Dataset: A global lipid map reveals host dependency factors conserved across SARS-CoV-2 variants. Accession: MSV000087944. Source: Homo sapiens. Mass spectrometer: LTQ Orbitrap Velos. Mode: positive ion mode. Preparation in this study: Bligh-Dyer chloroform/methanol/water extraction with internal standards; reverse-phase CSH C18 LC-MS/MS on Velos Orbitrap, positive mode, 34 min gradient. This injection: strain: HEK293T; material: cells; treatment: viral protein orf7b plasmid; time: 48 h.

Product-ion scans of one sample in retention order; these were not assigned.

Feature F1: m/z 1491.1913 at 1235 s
(730.668,64), (731.666,474), (745.675,35), (760.039,73), (760.673,711), (761.724,21), (774.632,80), (914.792,21), (943.618,1000)

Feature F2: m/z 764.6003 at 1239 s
(184.075,1000), (185.078,454), (186.079,463), (187.082,101)

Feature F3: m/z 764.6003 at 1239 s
(184.046,1000), (185.010,453), (186.015,439), (187.142,168)

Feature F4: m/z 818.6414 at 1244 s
(184.170,91), (633.617,857), (677.620,276), (758.574,27), (760.027,117), (760.637,1000)

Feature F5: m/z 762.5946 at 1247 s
(184.037,1000), (185.034,260), (186.030,108), (378.277,27)

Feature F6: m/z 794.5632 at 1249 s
(184.038,224), (651.578,73), (652.700,268), (653.611,1000)

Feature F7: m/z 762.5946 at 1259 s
(184.074,1000), (185.078,219), (186.079,80)

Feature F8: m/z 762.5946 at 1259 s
(184.016,1000), (185.043,224), (186.092,77), (441.269,20), (480.329,22), (506.284,70), (718.344,38), (719.506,60)

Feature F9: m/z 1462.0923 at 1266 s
(308.122,162), (577.414,100), (603.676,706), (718.618,500), (743.678,842), (744.669,1000), (758.865,196), (762.554,368), (864.730,26), (884.795,117), (1205.324,246), (1418.991,92)

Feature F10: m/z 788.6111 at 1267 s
(184.000,1000), (184.994,209), (185.996,61), (506.345,29), (745.434,24)

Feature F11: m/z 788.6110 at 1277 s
(184.048,1000), (185.052,231), (186.047,67), (441.315,57), (484.314,25), (506.351,175), (745.615,50)

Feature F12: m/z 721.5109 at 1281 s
(184.031,1000), (185.109,165), (186.126,41), (480.469,23), (578.597,21), (580.416,124)

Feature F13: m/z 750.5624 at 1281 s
(184.091,1000), (185.112,126), (186.122,39), (359.306,49), (364.299,82), (392.347,78), (607.490,30), (609.505,21), (625.637,50), (626.629,225), (662.849,42), (663.531,191), (706.614,116), (707.645,125), (732.768,40)

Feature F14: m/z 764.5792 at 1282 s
(280.347,21), (361.282,39), (378.280,1000), (387.310,500), (404.312,126), (623.604,32), (746.547,158)

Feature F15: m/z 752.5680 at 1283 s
(362.420,22), (363.335,354), (364.284,357), (389.353,257), (390.327,1000), (611.549,425), (665.548,22), (693.562,51), (708.592,24), (709.495,25), (734.569,184)

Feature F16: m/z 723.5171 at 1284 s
(120.967,287), (133.086,80), (146.983,698), (164.009,54), (184.074,602), (185.078,260), (186.079,289), (187.082,53), (265.253,51), (552.341,74), (577.519,341), (582.492,52), (599.506,663), (603.538,941), (608.402,101), (625.520,1000), (664.459,130), (680.476,115)

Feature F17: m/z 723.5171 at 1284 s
(184.079,87), (185.115,35), (186.103,70), (291.095,22), (386.385,24), (576.657,21), (577.605,27), (599.562,659), (603.661,116), (608.387,64), (625.582,1000), (663.840,99), (664.541,464), (679.543,20), (680.568,85), (705.953,71), (706.615,80)

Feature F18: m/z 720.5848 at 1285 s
(184.075,1000), (185.078,260), (186.079,102), (720.586,67)

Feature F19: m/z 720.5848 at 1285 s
(184.024,1000), (185.024,284), (186.017,120), (479.355,41), (480.402,57), (579.629,58)

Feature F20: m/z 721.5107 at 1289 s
(99.858,24), (133.087,50), (165.096,29), (184.074,1000), (185.078,456), (186.079,530), (187.082,97), (207.258,27), (209.944,25), (219.844,26), (412.661,24), (419.255,38), (436.342,27), (441.012,25), (494.735,27), (539.617,24), (551.339,28), (672.772,25)

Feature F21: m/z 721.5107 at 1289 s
(184.048,627), (185.121,471), (186.117,206), (221.200,63), (317.320,54), (384.236,55), (412.339,46), (463.546,57), (481.483,59), (482.484,40), (581.742,114), (598.533,86), (607.544,76), (662.454,69), (663.563,457), (679.655,243), (704.711,128), (705.566,1000)

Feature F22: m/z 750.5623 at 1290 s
(146.983,42), (184.075,1000), (185.078,250), (186.079,116), (707.500,23)

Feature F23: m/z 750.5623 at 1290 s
(184.016,1000), (185.031,302), (186.035,77), (359.294,141), (364.261,222), (387.316,76), (390.348,172), (392.269,175), (462.334,85), (603.442,102), (609.634,88), (626.507,278), (652.644,296), (663.580,190), (691.587,109), (707.515,288), (721.377,231), (732.560,71)

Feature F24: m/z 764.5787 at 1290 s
(91.055,25), (95.086,30), (102.128,161), (107.086,22), (109.102,23), (119.086,29), (146.983,65), (184.074,1000), (185.078,147), (186.078,81), (280.301,26), (359.260,82), (378.278,33), (387.291,208), (406.310,21), (618.557,21), (640.542,26)

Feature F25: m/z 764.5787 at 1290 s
(184.039,543), (185.093,129), (359.264,237), (361.358,90), (378.281,1000), (387.327,452), (392.313,170), (404.343,246), (406.299,911), (462.376,58), (579.638,74), (603.565,50), (623.751,71), (639.727,73), (640.617,387), (663.506,78), (734.321,90), (746.575,303)

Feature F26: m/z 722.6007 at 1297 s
(184.074,1000), (185.078,268), (186.079,114)

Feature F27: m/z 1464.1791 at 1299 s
(718.760,23), (720.565,1000), (721.601,934), (734.612,121), (735.659,93), (743.883,62), (744.634,668), (745.627,642), (747.605,25), (758.630,140), (759.690,119), (903.688,38), (904.710,51), (927.653,68), (928.673,85), (1406.103,75)

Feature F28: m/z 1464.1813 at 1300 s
(718.636,24), (720.590,1000), (721.247,24), (734.640,101), (743.812,82), (744.658,614), (746.666,21), (758.640,108), (903.685,49), (927.638,90), (1405.082,48)

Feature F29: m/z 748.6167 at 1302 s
(184.073,1000), (185.064,250), (186.033,81), (386.296,42), (483.404,20), (607.537,70), (625.549,28), (705.510,602)

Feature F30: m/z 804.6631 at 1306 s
(95.086,46), (120.967,239), (146.982,217), (164.009,435), (184.075,1000), (185.078,158), (186.079,211), (385.278,122), (386.281,203), (387.287,87), (415.323,49), (463.228,70), (605.555,49), (621.527,77), (641.557,267), (663.536,911), (745.522,179), (761.517,200)
